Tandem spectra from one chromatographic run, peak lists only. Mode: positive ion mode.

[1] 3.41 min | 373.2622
over 30%: 211.1694, 193.1592, 175.1486, 151.1478, 151.1105, 135.1176, 119.0852, 109.1004, 107.0844
10 to 30%: 137.0967, 133.1008, 123.1162, 123.0817, 121.1009, 111.0803, 109.0649, 95.0850, 91.0541

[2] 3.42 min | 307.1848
over 30%: 305.1315, 289.1415, 264.3273, 263.1041, 245.0954, 226.0708, 210.9537, 207.0869, 206.0723, 191.1080, 189.1311, 183.0307, 171.0833, 157.1290, 153.0750, 119.0145, 111.0791, 109.0638

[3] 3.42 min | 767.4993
over 30%: 396.2099, 395.2031, 131.0835
10 to 30%: 469.2746, 449.2525, 433.1637, 430.2344, 423.1934, 415.1491, 409.2173, 394.1948, 393.1831, 368.2165, 367.2142, 365.1964, 353.1920, 313.1002, 145.1044

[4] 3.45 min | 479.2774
over 30%: 107.0494
10 to 30%: 291.1196, 281.1523, 187.1115, 161.0955, 147.0822, 145.0649, 137.0586, 133.0659
up to 10%: 269.0969, 197.0619, 173.0950, 173.0613, 159.0794, 157.0664, 149.0610, 131.0476, 108.0536

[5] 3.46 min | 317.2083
over 30%: 107.0489
10 to 30%: 176.1177, 147.0779, 145.0630, 133.0642, 105.0690
up to 10%: 181.0717, 174.1029, 168.1394, 167.0322, 166.0758, 165.0454, 165.0182, 123.0437, 117.0733, 109.0539, 108.0498, 103.0543

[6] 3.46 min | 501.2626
over 30%: 499.2627, 499.2057, 341.1401, 311.1439, 263.1298, 247.0663, 223.1273, 213.0524, 209.0485, 205.0797, 202.0821, 189.0514, 183.0465, 175.0748, 167.0717, 165.0679, 137.0928, 137.0555

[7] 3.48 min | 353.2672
over 30%: 351.2145, 351.1781, 335.2161
10 to 30%: 333.1623, 260.1760, 246.7539, 235.0938, 221.1298, 199.1179, 181.1011, 179.0997, 175.1223, 153.0895, 139.1095, 115.0455, 109.0657, 94.0270, 52.9513

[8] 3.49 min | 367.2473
over 30%: 365.1945, 349.1974
10 to 30%: 365.2338, 365.1642, 229.0655, 213.0698, 203.0480, 181.0831, 176.1106, 167.1105, 165.0378, 159.0776, 153.0649, 147.0788, 143.0795, 134.0965, 131.0809, 99.0445

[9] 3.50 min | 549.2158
over 30%: 547.2080, 365.1043, 307.1762, 267.1753, 185.0960, 181.0632
10 to 30%: 366.1687, 321.1893, 321.1536, 305.1531, 279.1743, 220.0508, 191.0427, 163.0894, 151.0485, 145.0826, 137.0665, 127.0819

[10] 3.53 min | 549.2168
over 30%: 547.2946, 534.1620, 365.2199, 365.1638, 337.2223, 335.2024, 311.2000, 307.1727, 265.1556, 263.1477, 249.1351, 220.0474, 191.0526, 183.0751, 182.0642, 181.0937, 181.0613, 153.0695

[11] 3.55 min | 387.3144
over 30%: 205.1315
10 to 30%: 206.1349, 178.1204
up to 10%: 376.2291, 233.0758, 223.1412, 208.1403, 179.1232, 176.0813, 167.0662, 153.0591, 107.0554

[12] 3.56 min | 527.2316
over 30%: 181.0497
10 to 30%: 185.0808, 182.0522, 153.0548
up to 10%: 525.3063, 525.2359, 325.0927, 186.0856, 171.0640, 155.0674, 154.0621, 151.0390, 142.0280, 140.0463, 138.0301, 125.0605, 123.0401, 110.0369

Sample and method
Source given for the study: LapTop
Instrument: maXis
Study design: 47 runs from 96-well plate positions, measured on a maXis instrument.
Data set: LapTop v2
